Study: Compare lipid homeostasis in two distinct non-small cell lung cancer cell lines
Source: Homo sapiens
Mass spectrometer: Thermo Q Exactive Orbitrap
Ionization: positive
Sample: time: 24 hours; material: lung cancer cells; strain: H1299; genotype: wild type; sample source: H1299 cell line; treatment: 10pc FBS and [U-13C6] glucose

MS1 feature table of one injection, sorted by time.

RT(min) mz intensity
8.71 334.2943 1.4e6
8.71 326.3173 8.2e5
8.71 368.3166 8.1e5
8.71 342.3212 8.0e5
8.71 348.3413 4.6e5
8.71 340.3145 4.2e5
8.71 362.2964 4.0e5
8.71 322.3039 3.5e5
8.71 341.3179 3.4e5
8.72 285.2213 5.8e5
8.75 550.3871 6.4e5
8.75 436.3551 5.6e5
8.75 553.3971 2.4e5
8.77 282.2793 1.9e6
8.77 304.2611 2.9e5
8.81 360.3100 4.7e5
8.81 382.2919 3.9e5
8.82 357.3000 2.9e5
8.82 342.2996 2.5e5
8.82 355.2843 6.5e5
8.82 379.2819 2.5e5
8.83 349.2374 1.3e6
8.84 543.4185 1.3e6
8.85 303.2894 3.8e5
8.86 534.1951 4.4e5
8.88 510.4367 2.7e5
8.90 678.4713 2.4e5
8.92 295.2634 3.3e5
8.95 501.3714 1.0e6
8.95 492.4264 2.6e5
8.96 420.3196 1.3e6
8.96 392.2876 2.7e5
8.98 360.3101 1.4e6
8.98 382.2920 1.3e6
8.98 353.3051 2.8e5
8.99 372.3189 1.2e6
8.99 357.3000 9.5e5
8.99 379.2819 8.6e5
8.99 265.2527 5.9e5
9.00 342.2996 5.3e5
9.00 339.2895 4.2e5
9.00 426.3065 3.4e5
9.07 508.3775 6.3e5
9.10 542.4138 4.7e5
9.11 538.3884 2.9e5
9.13 510.3926 3.0e5
9.13 659.4823 2.5e5
9.15 628.1959 2.3e6
9.18 672.5060 4.1e5
9.18 721.4874 3.7e5
9.18 716.5321 5.8e5
9.20 523.3541 1.6e6
9.20 545.3360 4.1e5
9.20 637.4693 3.1e5
9.21 673.5104 2.6e5
9.26 615.4568 3.2e5
9.30 607.4993 3.8e5
9.32 593.4442 2.9e5
9.33 551.3937 2.4e5
9.39 571.4312 2.9e5
9.46 549.4183 2.5e5
9.68 552.4042 3.1e5
9.69 656.4075 4.7e5
9.73 568.1935 3.4e5
9.76 752.5695 2.6e5
9.95 672.2857 3.1e5
9.95 671.2824 3.0e5
9.95 680.3124 2.9e5
9.96 657.2356 9.2e5
9.96 927.4614 3.9e5
9.96 663.2556 3.7e5
9.96 674.2923 3.4e5
9.96 1153.7230 3.1e5
9.97 905.4795 2.9e5
10.18 823.6598 1.3e6
10.21 536.4086 2.5e5
10.24 622.4456 2.7e5
10.36 831.6118 2.7e5
10.39 798.5891 5.8e5
10.45 783.5763 3.3e5
10.72 642.2115 5.9e5
10.80 577.4175 4.8e5
10.80 571.3974 3.3e5
10.89 744.5622 6.9e5
10.89 766.5442 2.8e5
10.94 770.9202 5.8e5
10.94 781.9108 3.1e5
10.94 614.3813 2.5e5
10.95 657.2341 5.2e5
10.95 759.9293 2.4e5
10.96 523.2990 1.0e6
10.96 647.5112 2.9e5
10.97 678.9023 1.6e6
10.97 1378.7815 1.1e6
10.97 1356.7997 8.4e5
10.97 669.8979 6.3e5
10.97 1065.7040 5.7e5
10.97 689.8935 4.6e5
10.97 700.8844 4.6e5
10.97 680.8879 3.2e5
10.99 884.5431 6.9e5
10.99 697.6572 6.1e5
11.00 890.5635 3.6e5
11.00 867.5170 3.5e5
11.06 621.3102 2.2e6
11.06 744.5619 1.0e6
11.06 638.3367 5.9e5
11.06 766.5439 3.8e5
11.07 862.6253 1.0e6
11.07 874.6654 9.0e5
11.07 1153.7216 6.4e5
11.07 1175.7035 5.8e5
11.07 865.6443 5.4e5
11.07 868.6453 4.2e5
11.07 700.5720 2.9e5
11.07 882.6923 2.7e5
11.07 1165.7617 2.6e5
11.07 520.5086 2.6e5
11.07 844.6147 2.5e5
11.08 1178.7219 3.8e5
11.08 1187.7437 2.5e5
11.09 1156.7398 4.3e5
11.10 895.5195 4.0e5
11.10 579.3494 3.2e5
11.10 889.4994 7.0e5
11.10 849.5073 3.8e5
11.16 822.5161 1.2e6
11.16 800.5340 6.3e5
11.16 844.4980 3.2e5
11.16 817.5609 2.8e5
11.21 673.5286 6.1e5
11.24 747.4951 6.7e5
11.25 725.5131 2.4e6
11.31 934.6414 6.8e5
11.32 748.5490 5.4e5
11.33 734.4994 1.7e6
11.33 729.5440 6.8e5
11.33 712.5175 5.3e5
11.34 756.4813 4.1e5
11.35 566.4546 5.8e5
11.37 776.5806 5.6e5
11.37 779.5905 4.3e5
11.42 661.5281 4.0e5
11.44 772.5574 3.0e5
11.44 719.5698 2.8e5
11.46 592.4700 2.6e5
11.48 843.5152 8.5e5
11.48 838.5599 6.1e5
11.48 821.5331 4.9e5
11.48 558.5179 4.8e5
11.48 844.5796 3.4e5
11.48 574.5714 2.5e5
11.49 562.5313 8.1e5
11.49 560.5246 7.4e5
11.49 552.4978 7.1e5
11.49 564.5380 6.8e5
11.49 849.5353 5.2e5
11.49 561.5279 4.8e5
11.49 566.5446 4.0e5
11.49 559.5212 3.8e5
11.49 572.5646 3.0e5
11.49 570.5579 2.8e5
11.49 827.5532 2.7e5
11.49 568.5513 2.6e5
11.50 774.5645 2.6e5
11.56 716.2291 7.6e5
11.57 760.5569 1.7e6
11.57 765.5119 7.3e5
11.58 775.4548 3.2e5
11.59 737.5064 2.6e5
11.60 803.5220 4.5e5
11.61 809.5420 2.6e5
11.62 734.4964 7.4e5
11.62 834.5937 3.3e5
11.64 856.5740 4.3e5
11.64 868.6141 3.2e5
11.64 846.6340 2.6e5
11.64 594.5665 6.1e5
11.64 598.5799 4.1e5
11.64 600.5866 3.9e5
11.64 602.5933 2.9e5
11.64 867.6093 2.8e5
11.64 840.5496 2.7e5
11.64 865.6027 2.5e5
11.65 860.5244 1.0e6
11.65 584.5332 8.7e5
11.65 596.5732 4.0e5
11.65 874.5714 3.5e5
11.65 866.5447 3.4e5
11.65 597.5767 2.9e5
11.65 599.5834 2.9e5
11.65 852.5892 2.7e5
11.65 577.5094 2.5e5
11.65 601.5899 2.5e5
11.66 588.5465 1.8e6
11.66 590.5532 1.6e6
11.66 586.5398 1.4e6
11.66 549.4874 1.4e6
11.66 580.5197 1.1e6
11.66 592.5598 1.1e6
11.66 587.5432 1.0e6
11.66 585.5365 7.3e5
11.66 868.5515 5.0e5
11.66 855.5696 4.4e5
11.66 583.5298 4.3e5
11.66 582.5264 4.1e5
11.66 848.5768 4.1e5
11.66 743.4829 3.6e5
11.66 846.5697 3.4e5
11.66 857.5147 3.0e5
11.67 838.5430 6.9e5
11.67 870.5579 5.8e5
11.67 687.5431 3.0e5
11.68 767.5953 2.4e5
11.71 786.5727 1.3e6
11.71 791.5280 6.1e5
11.73 717.5539 7.8e5
11.73 626.5129 3.2e5
11.76 881.5150 1.2e6
11.76 884.5249 9.5e5
11.76 876.5597 8.2e5
11.76 879.5697 6.8e5
11.76 608.5332 6.7e5
11.76 870.5715 3.7e5
11.76 896.5642 3.0e5
11.76 887.5967 2.7e5
11.76 891.5483 2.7e5
11.77 859.5331 1.3e6
11.77 612.5466 1.2e6
11.77 610.5399 1.1e6
11.77 862.5436 1.0e6
11.77 614.5532 8.6e5
11.77 611.5432 7.4e5
11.77 609.5365 6.8e5
11.77 607.5299 4.4e5
11.77 872.5775 4.2e5
11.77 892.5518 3.8e5
11.77 616.5599 3.7e5
11.77 606.5264 3.7e5
11.77 868.5646 3.3e5
11.77 686.1818 3.2e5
11.77 605.5232 3.0e5
11.77 890.5453 2.9e5
11.78 608.4646 4.5e5
11.79 1206.7528 1.2e6
11.79 875.6641 5.2e5
11.79 764.5430 3.0e5
11.79 747.5165 2.4e5
11.80 893.6747 2.1e6
11.80 575.5028 1.7e6
11.80 1184.7709 1.4e6
11.80 855.7408 7.4e5
11.80 763.5218 5.2e5
11.80 594.8740 4.8e5
11.80 603.8795 4.2e5
11.80 769.4985 4.1e5
11.80 731.6218 3.9e5
11.80 551.5585 2.5e5
11.80 791.5750 2.5e5
11.81 1395.7970 2.7e5
11.82 801.5518 1.2e6
11.82 750.5638 4.9e5
11.82 687.4103 4.0e5
11.82 626.2148 2.5e5
11.83 761.5152 4.2e5
11.83 808.5119 2.9e5
11.84 872.6510 3.4e5
11.85 640.4998 3.3e5
11.85 641.5031 3.1e5
11.85 705.5516 3.0e5
11.85 697.5243 1.6e6
11.85 828.5637 1.6e6
11.85 760.5117 8.6e5
11.85 634.4796 5.7e5
11.85 566.5126 4.3e5
11.85 638.4930 3.8e5
11.85 929.5845 3.5e5
11.85 639.4963 3.5e5
11.85 885.5808 3.0e5
11.85 934.5406 2.7e5
11.86 850.5456 1.7e6
11.86 691.5959 1.1e6
11.86 652.5282 9.4e5
11.86 845.5904 8.3e5
11.86 695.6094 8.1e5
11.86 784.5116 4.3e5
11.86 567.5278 3.4e5
11.86 637.4899 3.3e5
11.86 649.5183 2.7e5
11.87 679.5558 2.5e6
11.88 882.5696 8.3e5
11.88 899.5953 4.5e5
11.88 615.3846 3.2e5
11.88 699.6226 3.0e5
11.89 614.3815 1.2e6
11.89 642.5752 8.7e5
11.89 900.5987 5.0e5
11.89 862.6245 4.1e5
11.89 1227.7571 3.6e5
11.89 917.5632 2.5e5
11.90 636.5549 1.1e6
11.90 604.5284 1.0e6
11.90 635.5515 6.9e5
11.90 911.6042 5.6e5
11.90 915.6181 4.6e5
11.90 919.6316 3.6e5
11.90 627.4251 3.2e5
11.90 626.4218 2.7e5
11.91 902.5749 2.3e6
11.91 638.5617 1.3e6
11.91 637.5585 8.1e5
11.91 634.5482 7.2e5
11.91 605.3762 5.4e5
11.91 898.5917 5.3e5
11.91 633.5449 4.2e5
11.91 844.6136 3.1e5
11.91 918.5661 3.0e5
11.92 907.5301 1.6e6
11.92 632.5416 6.1e5
11.92 894.5786 5.4e5
11.92 623.4117 3.9e5
11.92 864.5578 3.2e5
11.92 837.5377 4.4e5
11.92 916.5598 3.2e5
11.92 932.5212 2.9e5
11.92 922.5795 2.9e5
11.95 834.5278 6.6e5
11.95 672.5403 3.6e5
11.96 660.5497 2.7e5
11.97 748.5114 3.8e5
11.97 700.5425 3.2e5
11.98 684.5264 2.3e6
11.98 705.5965 4.4e5
11.98 700.4880 3.6e5
11.99 681.5164 2.2e6
11.99 685.5298 2.1e6
11.99 701.5829 2.1e6
11.99 682.5198 1.8e6
11.99 775.5252 7.6e5
11.99 793.5815 4.0e5
11.99 784.5513 2.9e5
11.99 774.5724 1.1e6
11.99 854.6466 5.0e5
11.99 513.5366 4.4e5
11.99 791.5756 3.6e5
11.99 792.5774 3.3e5
11.99 779.5270 3.2e5
11.99 710.5208 2.7e5
11.99 594.5350 2.7e5
12.00 837.6419 1.2e6
12.01 762.5298 2.4e6
12.01 757.5742 1.9e6
12.01 740.5477 1.4e6
12.01 592.5284 8.6e5
12.01 783.5479 5.3e5
12.01 788.5639 3.1e5
12.01 790.5725 3.1e5
12.01 848.6089 2.5e5
12.01 612.5554 2.4e5
12.02 601.5185 1.5e6
12.02 810.5275 7.1e5
12.02 813.5377 4.9e5
12.02 613.2710 4.8e5
12.02 567.5279 4.6e5
12.02 752.5220 3.6e5
12.02 802.5199 2.9e5
12.02 789.5675 2.8e5
12.04 562.5399 7.4e5
12.04 574.5798 5.3e5
12.05 551.5029 1.1e6
12.05 554.5128 8.1e5
12.05 566.5532 8.1e5
12.05 572.5731 5.8e5
12.05 563.5432 5.0e5
12.05 573.5764 4.3e5
12.05 576.5865 4.3e5
12.05 560.5331 4.3e5
12.05 561.5364 3.9e5
12.05 575.5833 3.7e5
12.05 578.5931 3.5e5
12.05 571.5697 3.1e5
12.05 814.5416 3.0e5
12.05 931.6006 2.5e5
12.05 564.5465 8.6e5
12.05 654.5440 5.1e5
12.05 570.5662 4.7e5
12.05 856.7443 4.3e5
12.05 790.5579 2.6e5
12.06 1087.6857 1.2e6
12.07 1065.7021 7.8e5
12.07 563.5027 6.2e5
12.07 844.6138 2.7e5
12.08 733.5754 2.7e5
12.09 723.5399 2.1e6
12.09 705.5720 1.2e6
12.09 789.5374 3.9e5
12.10 715.6044 1.6e6
12.10 709.6088 1.3e6
12.11 1055.7153 1.9e6
12.11 616.5281 9.1e5
